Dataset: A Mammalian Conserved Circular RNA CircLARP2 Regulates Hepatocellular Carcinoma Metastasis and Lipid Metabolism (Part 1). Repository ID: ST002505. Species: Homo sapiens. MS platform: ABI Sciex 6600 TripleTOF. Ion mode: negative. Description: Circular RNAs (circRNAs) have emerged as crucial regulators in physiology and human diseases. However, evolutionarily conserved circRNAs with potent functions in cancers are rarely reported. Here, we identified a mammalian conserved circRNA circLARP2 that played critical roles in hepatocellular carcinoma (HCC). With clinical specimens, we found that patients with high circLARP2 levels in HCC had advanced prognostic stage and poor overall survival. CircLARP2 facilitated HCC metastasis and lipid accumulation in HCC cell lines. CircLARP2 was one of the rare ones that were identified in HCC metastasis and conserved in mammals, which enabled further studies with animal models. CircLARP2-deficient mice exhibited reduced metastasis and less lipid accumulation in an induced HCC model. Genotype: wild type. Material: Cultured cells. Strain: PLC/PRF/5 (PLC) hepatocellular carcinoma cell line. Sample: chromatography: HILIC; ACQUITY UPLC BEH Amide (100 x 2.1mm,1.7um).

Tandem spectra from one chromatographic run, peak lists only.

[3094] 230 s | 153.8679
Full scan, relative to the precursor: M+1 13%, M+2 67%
m/z 153.8685 999; 118.8996 999; 95.9757 500; 93.0498 500; 93.0443 999

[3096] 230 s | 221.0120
m/z 221.0135 82; 189.0490 16; 148.9891 999; 143.0533 33; 130.9836 436; 117.0255 33; 116.0214 16; 111.0524 33; 99.0630 16; 99.0574 49; 94.9803 101; 93.0457 16; 92.0238 16; 76.9731 49; 76.9669 66; 74.0259 134; 71.0083 16; 59.0141 33

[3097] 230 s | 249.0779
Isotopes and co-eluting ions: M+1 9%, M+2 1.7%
m/z 231.0602 14; 187.0412 14; 177.0621 28; 171.0432 14; 159.0461 179; 155.0455 35; 148.9959 62; 143.0466 21; 141.0320 14; 130.9787 28; 129.0338 21; 115.0186 999; 114.0217 14; 111.0628 21; 99.0547 14; 99.0281 28; 94.9831 14; 90.0277 14; 89.0239 490; 74.0223 28; 70.0360 14; 70.0313 14; 43.0224 14; 43.0003 234

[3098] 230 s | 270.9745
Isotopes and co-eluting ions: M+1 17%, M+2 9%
m/z 252.9776 49; 252.9664 194; 249.0816 194; 234.9467 49; 208.9560 49; 198.9533 49; 186.0433 49; 181.0539 97; 180.9461 97; 177.0509 49; 159.0444 146; 155.0507 97; 154.9423 49; 143.0466 194; 125.0381 97; 115.0201 999; 94.9242 146; 92.9292 97; 89.0226 243; 71.0166 49; 42.9984 97

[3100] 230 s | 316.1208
m/z 279.0501 200; 226.0829 400; 207.0409 200; 198.0980 400; 196.0623 200; 172.0167 400; 171.0376 200; 155.0437 200; 155.0367 200; 143.0416 200; 111.0524 200; 89.0239 999; 74.0211 200

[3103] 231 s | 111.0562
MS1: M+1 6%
m/z 41.9991 999

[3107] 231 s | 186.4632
m/z 115.0201 999; 114.0262 61; 71.0166 26; 43.0003 135; 42.0036 23

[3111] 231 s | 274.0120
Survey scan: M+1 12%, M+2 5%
m/z 214.0421 32; 202.0452 32; 189.0355 80; 186.0490 32; 186.0337 16; 171.0321 32; 157.0253 16; 156.0374 64; 155.9478 16; 155.0437 485; 148.9856 16; 143.0449 426; 127.9586 32; 115.0201 16; 114.0232 48; 111.0583 292; 109.0331 16; 99.9194 16; 99.0616 64; 93.0430 16; 84.0444 16; 84.0083 16; 74.0283 160; 70.0289 32; 61.9877 999; 45.9946 16; 42.0009 32

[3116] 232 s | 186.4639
m/z 115.0200 999; 114.0231 58; 71.0142 25; 43.0003 119; 42.0054 11

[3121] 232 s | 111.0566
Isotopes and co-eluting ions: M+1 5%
m/z 42.0000 999; 41.0042 333; 40.0205 999

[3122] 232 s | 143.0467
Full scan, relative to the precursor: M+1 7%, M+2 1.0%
m/z 74.0246 999

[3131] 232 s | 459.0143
m/z 402.0417 28; 401.0534 55; 385.2017 28; 247.9938 28; 247.0609 55; 246.9902 707; 213.0072 28; 211.0124 55; 190.0316 28; 189.0315 999; 187.0411 55; 165.0216 28; 155.0489 957; 155.0034 55; 143.0448 268; 111.0553 139; 99.0560 28; 93.0429 28; 74.0222 28

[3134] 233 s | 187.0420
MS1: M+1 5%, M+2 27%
m/z 187.0450 108; 115.0216 999; 71.0154 32; 43.0012 115

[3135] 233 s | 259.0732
m/z 187.0450 173; 143.1171 12; 130.0829 12; 115.0216 999; 90.0263 12; 89.0212 18; 82.0315 12; 71.0142 18; 46.9958 42

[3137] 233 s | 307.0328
m/z 307.0284 69; 217.0208 139; 217.0001 429; 214.9887 999; 200.9699 208; 189.0354 208; 155.0419 208; 143.0432 139; 143.0062 277; 140.9852 208; 130.9642 69; 128.9842 69; 115.0170 69; 111.0553 69; 99.0546 69; 94.9214 277; 89.0212 277; 79.9564 69; 74.0283 69; 70.0265 69

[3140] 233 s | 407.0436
m/z 401.0703 29; 401.0591 29; 401.0366 29; 317.0184 57; 316.9958 57; 292.0203 29; 283.0143 29; 271.0176 86; 211.0206 29; 211.0083 29; 189.0373 457; 177.0209 29; 156.0478 29; 155.0419 999; 143.0448 202; 111.0538 57; 99.0602 29; 74.0246 29

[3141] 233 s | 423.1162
m/z 385.2073 24; 273.0153 24; 271.0222 24; 246.9925 24; 233.0765 24; 189.0335 926; 156.0496 24; 155.0489 999; 143.0465 442; 125.0365 48; 115.0502 24; 111.0538 96; 101.0320 24; 99.0546 48; 74.0198 24; 61.9866 24

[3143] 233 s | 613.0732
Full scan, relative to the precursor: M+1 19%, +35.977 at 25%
m/z 568.2852 141; 568.2651 70; 568.2484 141; 482.2415 141; 481.2361 890; 423.0166 141; 402.0530 70; 401.0591 999; 297.2783 70; 189.0470 70; 189.0354 211; 189.0238 141; 152.9929 803; 78.9594 70

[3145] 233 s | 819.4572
m/z 819.4537 999; 816.9016 20; 790.4563 20; 790.4128 10; 789.4729 30; 789.4532 87; 789.3860 10; 745.5665 10; 629.0186 10; 622.2950 20; 621.2999 135; 619.3365 10; 607.0783 10; 607.0645 20; 591.0896 10; 401.0366 10; 315.0425 10; 152.9877 10

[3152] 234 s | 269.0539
m/z 143.0482 999; 125.0349 283; 115.0532 446; 115.0065 22; 101.0391 43; 99.0574 22; 98.0224 22; 97.0441 43; 97.0303 22; 87.0607 86; 84.0070 65; 83.0221 22; 78.9182 22; 73.0438 65; 71.0130 43; 70.0359 22; 59.0108 22; 58.0305 22; 44.0133 43; 42.0009 43

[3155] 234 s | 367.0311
m/z 211.0124 17; 187.0354 17; 155.0069 84; 111.0538 17; 111.0183 999

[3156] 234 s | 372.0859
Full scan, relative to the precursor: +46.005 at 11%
m/z 189.0373 145; 160.0577 436; 160.0488 145; 155.0454 999; 111.0538 145; 111.0198 436; 88.0323 145

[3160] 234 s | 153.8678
m/z 118.9057 999; 118.8965 500; 67.0338 500

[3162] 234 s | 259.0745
m/z 204.8328 95; 203.8426 95; 202.8327 95; 199.1613 189; 198.9888 95; 187.0412 95; 167.0822 999; 156.0478 95; 155.9478 189; 153.0642 189; 143.1222 283; 140.0708 95; 139.0482 95; 138.9720 189; 130.0893 189; 128.0364 95; 127.0526 95; 112.0378 95; 111.0598 95; 111.0287 95; 99.9264 189; 98.0183 95; 96.9735 95; 96.9597 283; 89.0279 283; 85.0275 95; 84.0469 95; 82.0277 189; 78.9544 95; 71.0166 189; 59.0183 95; 59.0108 95; 46.9967 625; 42.0000 95

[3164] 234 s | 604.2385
m/z 604.2324 999; 568.2518 99; 546.2808 754; 546.2578 198; 544.2629 297; 517.3276 99; 393.0793 99; 297.9765 99; 274.0146 99; 262.9613 99; 155.0454 99; 155.0087 99; 153.0016 297

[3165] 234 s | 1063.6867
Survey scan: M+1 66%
m/z 1060.3315 500; 605.2379 500; 604.2289 500; 604.2082 500; 604.1805 500; 546.2808 999; 546.2611 500

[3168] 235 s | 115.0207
m/z 43.0030 999

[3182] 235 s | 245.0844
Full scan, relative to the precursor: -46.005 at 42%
m/z 173.0612 78; 172.9799 78; 156.9513 78; 115.0201 999; 101.9224 78; 100.9247 156; 99.9236 156; 84.9303 78; 81.9755 78; 76.9706 78; 43.0003 78; 42.9947 78; 41.9972 78

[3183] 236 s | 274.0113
m/z 231.0750 102; 202.0490 102; 160.0613 102; 156.0215 102; 155.0559 102; 155.0506 407; 143.0448 204; 115.0201 407; 114.0231 204; 111.0583 306; 74.0186 102; 61.9899 999; 42.0000 102

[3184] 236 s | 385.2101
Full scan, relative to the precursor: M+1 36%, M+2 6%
m/z 385.2156 999; 343.1887 250; 341.2054 250; 299.2124 999; 228.1729 500; 155.0367 250; 129.0975 250; 129.0640 500; 87.0555 250; 74.0295 749; 59.0108 250
